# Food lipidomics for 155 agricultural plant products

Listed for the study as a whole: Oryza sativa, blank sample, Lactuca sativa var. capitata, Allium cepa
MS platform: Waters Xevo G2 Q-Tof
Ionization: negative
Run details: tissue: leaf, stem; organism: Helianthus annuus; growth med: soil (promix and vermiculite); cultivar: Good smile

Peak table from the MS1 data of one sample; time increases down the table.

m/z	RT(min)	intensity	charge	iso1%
734.511	7.05	3.3e2	-	-
694.453	7.05	3.2e2	-	-
842.590	7.05	2.9e2	-	-
951.503	7.06	4.3e2	-	-
868.616	7.06	2.3e2	-	-
106.041	7.06	2.1e2	-	-
783.582	7.07	2.0e2	-	-
657.557	7.07	1.7e2	-	-
169.880	7.07	1.5e2	-	-
137.010	7.07	1.5e2	-	-
1148.059	7.08	5.2e2	1	63
609.507	7.08	4.9e2	-	-
916.703	7.08	2.4e2	-	-
134.895	7.08	2.0e2	-	-
1420.966	7.08	1.7e2	-	-
144.885	7.10	4.0e2	-	-
942.704	7.10	1.7e2	-	-
1422.944	7.11	5.4e2	-	-
1443.945	7.11	4.1e2	-	-
493.498	7.11	3.0e2	-	-
797.648	7.11	1.9e2	-	-
547.505	7.11	1.8e2	-	-
794.621	7.13	6.0e2	-	-
937.548	7.13	3.6e2	-	-
144.881	7.13	3.6e2	-	-
698.492	7.13	1.9e2	-	-
795.630	7.14	5.3e2	-	-
150.069	7.14	2.2e2	-	-
756.464	7.14	1.6e2	-	-
395.352	7.14	2.5e2	-	-
320.716	7.15	4.1e2	-	-
938.537	7.15	3.3e2	-	-
137.006	7.15	3.0e2	-	-
786.612	7.15	2.4e2	-	-
1420.912	7.15	2.1e2	-	-
785.600	7.15	1.9e2	-	-
130.041	7.15	1.8e2	-	-
1448.977	7.15	5.3e2	-	-
696.474	7.15	4.2e2	-	-
937.527	7.15	3.4e2	-	-
868.606	7.15	2.8e2	-	-
531.477	7.15	1.6e2	-	-
1261.857	7.15	1.5e2	-	-
673.474	7.16	5.7e2	-	-
1421.947	7.16	5.2e2	-	-
110.041	7.16	1.6e2	-	-
324.714	7.16	1.5e2	-	-
696.464	7.16	4.5e2	-	-
868.596	7.16	2.4e2	-	-
199.806	7.16	3.3e2	-	-
485.278	7.16	1.7e2	-	-
870.621	7.17	6.5e2	1	51
101.934	7.17	3.5e2	-	-
756.441	7.17	1.8e2	-	-
739.454	7.17	1.5e2	-	-
1443.929	7.18	6.1e2	1	70
517.464	7.18	2.3e2	-	-
733.509	7.18	2.1e2	-	-
1419.936	7.18	1.9e2	-	-
197.812	7.18	3.7e2	-	-
938.506	7.18	1.6e2	-	-
439.379	7.19	3.9e2	-	-
423.383	7.19	3.7e2	-	-
195.813	7.19	3.2e2	-	-
951.504	7.19	2.3e2	-	-
942.728	7.19	2.1e2	-	-
142.881	7.19	2.0e2	-	-
1449.981	7.19	3.0e2	-	-
672.479	7.20	5.4e2	-	-
159.979	7.20	1.5e2	-	-
842.593	7.21	3.0e2	-	-
180.840	7.21	6.9e2	-	-
1446.938	7.21	5.5e2	-	-
1422.941	7.22	4.6e2	-	-
1062.846	7.22	1.7e2	-	-
856.613	7.22	1.6e2	-	-
575.543	7.22	2.6e2	-	-
868.600	7.22	1.5e2	-	-
871.633	7.23	2.6e2	-	-
814.568	7.23	2.2e2	-	-
696.464	7.24	4.6e2	-	-
691.434	7.24	6.8e2	-	-
1444.946	7.24	3.0e2	-	-
142.883	7.24	3.1e2	-	-
485.274	7.24	2.4e2	-	-
187.944	7.24	1.7e2	-	-
694.452	7.25	4.7e2	-	-
322.711	7.25	2.6e2	-	-
769.443	7.25	1.6e2	-	-
941.759	7.26	1.7e2	-	-
124.054	7.26	5.5e2	-	-
673.476	7.26	3.5e2	-	-
148.050	7.26	1.9e2	-	-
868.620	7.26	1.9e2	-	-
1420.927	7.27	1.9e2	-	-
952.523	7.27	1.6e2	-	-
1423.961	7.27	6.0e2	-	-
546.500	7.28	4.1e2	-	-
216.908	7.28	2.3e2	-	-
937.556	7.28	2.9e2	-	-
793.412	7.28	1.9e2	-	-
769.439	7.29	3.3e2	-	-
156.982	7.29	2.0e2	-	-
201.954	7.29	1.6e2	-	-
1446.931	7.29	6.6e2	-	-
670.458	7.29	3.3e2	-	-
123.057	7.29	2.6e2	-	-
148.052	7.30	2.6e2	-	-
672.461	7.30	5.8e2	-	-
1448.963	7.30	4.9e2	-	-
534.531	7.30	1.5e2	-	-
1545.950	7.30	1.4e2	-	-
589.547	7.31	2.0e2	-	-
320.720	7.31	1.6e2	-	-
127.051	7.31	3.6e2	-	-
322.711	7.31	2.0e2	-	-
697.481	7.31	5.0e2	-	-
691.432	7.32	3.9e2	-	-
1443.915	7.32	2.6e2	-	-
219.846	7.32	2.6e2	-	-
101.936	7.32	2.2e2	-	-
756.456	7.32	1.7e2	-	-
574.526	7.32	1.5e2	-	-
322.718	7.32	3.9e2	-	-
195.812	7.32	3.8e2	-	-
176.841	7.33	4.9e2	-	-
159.980	7.33	2.3e2	-	-
545.489	7.34	6.9e2	-	-
696.474	7.34	5.4e2	-	-
144.881	7.34	3.3e2	-	-
187.945	7.34	2.1e2	-	-
669.453	7.34	6.5e2	-	-
1087.841	7.34	3.0e2	-	-
698.482	7.34	2.9e2	-	-
1443.941	7.34	3.9e2	-	-
588.544	7.34	2.6e2	-	-
485.274	7.34	2.2e2	-	-
1446.958	7.35	4.8e2	1	106
938.537	7.35	4.0e2	1	68
106.040	7.35	2.8e2	-	-
194.084	7.35	1.8e2	-	-
937.540	7.35	3.1e2	-	-
127.053	7.35	1.9e2	-	-
694.455	7.36	6.2e2	-	-
670.455	7.36	5.8e2	-	-
199.807	7.36	2.0e2	-	-
142.881	7.36	2.0e2	-	-
802.567	7.36	1.8e2	-	-
734.468	7.36	1.5e2	-	-
1449.984	7.36	3.4e2	-	-
696.463	7.36	3.4e2	-	-
840.566	7.36	1.5e2	-	-
793.422	7.36	2.0e2	-	-
699.500	7.36	1.5e2	-	-
423.389	7.37	4.4e2	-	-
130.043	7.37	1.8e2	-	-
1451.005	7.37	1.8e2	-	-
439.384	7.38	2.8e2	-	-
137.010	7.38	2.4e2	-	-
793.446	7.38	2.1e2	-	-
124.053	7.38	4.9e2	-	-
1448.961	7.38	4.5e2	-	-
1113.857	7.38	2.0e2	-	-
106.043	7.39	2.0e2	-	-
546.493	7.39	2.4e2	-	-
930.735	7.39	2.4e2	-	-
696.475	7.39	4.0e2	-	-
952.517	7.39	2.0e2	-	-
938.532	7.40	6.5e2	-	-
197.808	7.40	4.5e2	-	-
670.447	7.40	3.2e2	-	-
1424.962	7.40	2.7e2	-	-
929.738	7.40	2.0e2	-	-
162.838	7.40	1.9e2	-	-
180.841	7.41	7.0e2	-	-
485.279	7.41	2.6e2	-	-
1444.922	7.41	2.5e2	-	-
699.505	7.41	2.0e2	-	-
669.590	7.41	1.9e2	-	-
930.753	7.41	1.5e2	-	-
691.428	7.41	4.2e2	-	-
159.973	7.41	1.6e2	-	-
870.627	7.42	4.3e2	-	-
320.723	7.42	2.5e2	-	-
942.732	7.42	1.9e2	-	-
868.624	7.42	1.9e2	-	-
1425.965	7.42	1.8e2	-	-
148.049	7.42	1.7e2	-	-
1423.961	7.43	5.1e2	-	-
769.413	7.43	3.0e2	-	-
106.039	7.43	2.0e2	-	-
123.054	7.43	1.9e2	-	-
1065.836	7.43	2.0e2	-	-
1398.970	7.44	2.7e2	-	-
951.502	7.44	3.2e2	-	-
574.534	7.44	2.3e2	-	-
144.886	7.44	1.6e2	-	-
937.539	7.45	4.5e2	-	-
573.520	7.45	3.6e2	-	-
842.603	7.45	2.6e2	-	-
